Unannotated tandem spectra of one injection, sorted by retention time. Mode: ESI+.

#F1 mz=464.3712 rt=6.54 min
| m/z | rel. int. |
|---|---|
| 74.0979 | 423 |
| 223.0687 | 23 |
| 429.0923 | 33 |
| 447.1287 | 22 |
| 447.3417 | 42 |
| 447.3761 | 25 |
| 464.3775 | 999 |

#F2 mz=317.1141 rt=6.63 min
| m/z | rel. int. |
|---|---|
| 128.9512 | 36 |
| 197.0824 | 22 |
| 256.9614 | 125 |
| 317.1146 | 999 |

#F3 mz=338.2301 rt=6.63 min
| m/z | rel. int. |
|---|---|
| 59.0633 | 999 |
| 60.0637 | 226 |
| 60.0830 | 166 |
| 121.1009 | 49 |
| 256.2583 | 71 |
| 280.0974 | 112 |
| 303.3151 | 135 |
| 338.2327 | 673 |

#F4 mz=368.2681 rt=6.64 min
| m/z | rel. int. |
|---|---|
| 88.1138 | 879 |
| 89.1159 | 364 |
| 90.1185 | 108 |
| 199.9579 | 54 |
| 351.2253 | 106 |
| 368.2691 | 999 |

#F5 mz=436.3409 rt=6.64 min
| m/z | rel. int. |
|---|---|
| 57.0722 | 22 |
| 149.0235 | 354 |
| 167.0327 | 126 |
| 261.1424 | 87 |
| 279.1545 | 81 |
| 354.3785 | 46 |
| 369.3065 | 28 |
| 377.1273 | 139 |
| 391.2853 | 408 |
| 436.3369 | 999 |

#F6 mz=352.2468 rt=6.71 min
| m/z | rel. int. |
|---|---|
| 74.0978 | 999 |
| 352.2476 | 452 |

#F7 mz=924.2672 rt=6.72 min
| m/z | rel. int. |
|---|---|
| 223.0640 | 15 |
| 266.9992 | 19 |
| 281.0513 | 46 |
| 297.0830 | 17 |
| 341.0179 | 60 |
| 355.0706 | 201 |
| 371.1017 | 219 |
| 429.0891 | 179 |
| 445.1204 | 146 |
| 503.1089 | 29 |
| 519.1390 | 29 |
| 651.1456 | 12 |
| 889.2321 | 151 |
| 924.2713 | 999 |

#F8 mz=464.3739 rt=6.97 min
| m/z | rel. int. |
|---|---|
| 74.0977 | 681 |
| 149.0233 | 35 |
| 343.0148 | 46 |
| 417.3242 | 30 |
| 429.0900 | 75 |
| 447.1152 | 130 |
| 464.3712 | 999 |

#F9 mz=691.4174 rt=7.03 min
| m/z | rel. int. |
|---|---|
| 301.1407 | 294 |
| 413.2649 | 999 |
| 691.4188 | 320 |

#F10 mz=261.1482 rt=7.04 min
| m/z | rel. int. |
|---|---|
| 98.9746 | 999 |
| 99.9818 | 273 |
| 158.9954 | 137 |
| 159.0356 | 825 |

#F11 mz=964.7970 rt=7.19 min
| m/z | rel. int. |
|---|---|
| 413.2631 | 205 |
| 574.5167 | 999 |
| 964.7924 | 630 |

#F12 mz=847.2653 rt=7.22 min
| m/z | rel. int. |
|---|---|
| 571.4794 | 38 |
| 571.5129 | 260 |
| 847.2644 | 999 |

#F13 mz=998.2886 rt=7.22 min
| m/z | rel. int. |
|---|---|
| 223.0631 | 12 |
| 266.9960 | 11 |
| 281.0515 | 39 |
| 297.0793 | 12 |
| 341.0152 | 44 |
| 355.0696 | 140 |
| 371.1006 | 176 |
| 415.0347 | 8 |
| 429.0875 | 124 |
| 445.1181 | 112 |
| 503.1024 | 73 |
| 519.1386 | 25 |
| 963.2436 | 129 |
| 998.2876 | 999 |

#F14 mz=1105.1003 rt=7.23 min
| m/z | rel. int. |
|---|---|
| 264.2679 | 103 |
| 265.2711 | 50 |
| 516.5129 | 49 |
| 517.5212 | 43 |
| 534.5225 | 999 |
| 535.5263 | 971 |
| 552.5336 | 510 |
| 553.5378 | 444 |

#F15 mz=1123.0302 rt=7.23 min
| m/z | rel. int. |
|---|---|
| 534.5383 | 133 |
| 571.4001 | 46 |
| 571.4286 | 667 |
| 571.5057 | 366 |
| 574.5189 | 505 |
| 575.5151 | 344 |
| 847.2653 | 999 |
| 847.3108 | 223 |
| 1123.0227 | 944 |

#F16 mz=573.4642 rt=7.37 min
| m/z | rel. int. |
|---|---|
| 59.0620 | 94 |
| 299.2151 | 9 |
| 299.2717 | 18 |
| 356.2864 | 26 |
| 383.3020 | 81 |
| 384.3034 | 41 |
| 412.3408 | 28 |
| 412.3523 | 28 |
| 468.4055 | 15 |
| 468.4299 | 37 |
| 488.3542 | 23 |
| 556.4578 | 61 |
| 573.4695 | 999 |

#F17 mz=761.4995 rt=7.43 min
| m/z | rel. int. |
|---|---|
| 184.0729 | 999 |
| 445.1907 | 667 |
| 492.3498 | 188 |
| 493.3452 | 217 |
| 579.5456 | 769 |
| 579.5790 | 188 |
| 580.5334 | 974 |
| 581.5418 | 330 |
| 604.9127 | 401 |
| 628.2563 | 245 |
| 630.2673 | 245 |
| 672.3090 | 254 |
| 740.0184 | 355 |
| 761.4944 | 234 |

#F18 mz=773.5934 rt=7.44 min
| m/z | rel. int. |
|---|---|
| 184.0721 | 120 |
| 601.5139 | 49 |
| 725.4908 | 53 |
| 762.5988 | 999 |
| 773.5865 | 176 |

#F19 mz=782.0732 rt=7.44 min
| m/z | rel. int. |
|---|---|
| 492.2753 | 21 |
| 492.3145 | 25 |
| 492.3459 | 172 |
| 492.8196 | 9 |
| 493.3463 | 39 |
| 493.3696 | 15 |
| 579.5361 | 49 |
| 646.4307 | 15 |
| 646.9382 | 62 |
| 646.9620 | 7 |
| 742.4990 | 11 |
| 779.5791 | 14 |
| 782.0740 | 999 |

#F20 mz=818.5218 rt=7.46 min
| m/z | rel. int. |
|---|---|
| 445.2012 | 58 |
| 601.5121 | 45 |
| 715.4587 | 176 |
| 725.5050 | 51 |
| 758.4967 | 999 |
| 785.5814 | 41 |
| 818.5281 | 533 |

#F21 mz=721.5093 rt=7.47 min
| m/z | rel. int. |
|---|---|
| 579.5312 | 101 |
| 580.5380 | 999 |

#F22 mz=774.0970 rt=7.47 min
| m/z | rel. int. |
|---|---|
| 184.0725 | 178 |
| 601.5161 | 99 |
| 602.5240 | 61 |
| 725.5086 | 128 |
| 726.5166 | 40 |
| 762.6017 | 999 |
| 763.6041 | 813 |
| 774.0907 | 294 |

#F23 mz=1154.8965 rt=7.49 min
| m/z | rel. int. |
|---|---|
| 184.0726 | 52 |
| 762.6006 | 812 |
| 763.6032 | 321 |
| 763.6526 | 48 |
| 784.5820 | 901 |
| 785.5501 | 55 |
| 785.5936 | 411 |
| 1154.8796 | 999 |

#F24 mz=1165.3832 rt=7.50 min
| m/z | rel. int. |
|---|---|
| 725.5069 | 72 |
| 784.5814 | 999 |
| 1165.3812 | 935 |

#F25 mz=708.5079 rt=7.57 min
| m/z | rel. int. |
|---|---|
| 439.2024 | 23 |
| 495.2658 | 97 |
| 551.3279 | 140 |
| 607.3923 | 242 |
| 663.4548 | 500 |
| 708.5107 | 999 |

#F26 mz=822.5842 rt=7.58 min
| m/z | rel. int. |
|---|---|
| 184.0730 | 79 |
| 580.5225 | 51 |
| 762.4248 | 361 |
| 762.4728 | 41 |
| 763.5887 | 96 |
| 763.6250 | 143 |
| 764.5375 | 58 |
| 764.6056 | 999 |
| 784.5635 | 76 |
| 784.5850 | 74 |

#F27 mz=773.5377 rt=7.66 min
| m/z | rel. int. |
|---|---|
| 111.0922 | 343 |
| 184.0762 | 20 |
| 762.6043 | 132 |
| 773.5396 | 999 |

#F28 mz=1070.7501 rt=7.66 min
| m/z | rel. int. |
|---|---|
| 607.3906 | 72 |
| 663.4533 | 999 |
| 680.4775 | 325 |
| 1070.7620 | 228 |

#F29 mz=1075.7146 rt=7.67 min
| m/z | rel. int. |
|---|---|
| 413.2653 | 124 |
| 685.4348 | 862 |
| 1075.7128 | 999 |

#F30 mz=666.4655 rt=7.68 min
| m/z | rel. int. |
|---|---|
| 385.1422 | 17 |
| 440.2051 | 13 |
| 441.2108 | 31 |
| 442.2172 | 20 |
| 496.2729 | 22 |
| 497.2736 | 98 |
| 498.2740 | 96 |
| 552.3323 | 10 |
| 553.3327 | 75 |
| 554.3373 | 123 |
| 608.3932 | 21 |
| 609.4016 | 76 |
| 610.4043 | 235 |
| 666.4632 | 999 |

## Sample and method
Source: Mus musculus
This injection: run type: standard; strain: C57BL/6; material: lipid standards
Data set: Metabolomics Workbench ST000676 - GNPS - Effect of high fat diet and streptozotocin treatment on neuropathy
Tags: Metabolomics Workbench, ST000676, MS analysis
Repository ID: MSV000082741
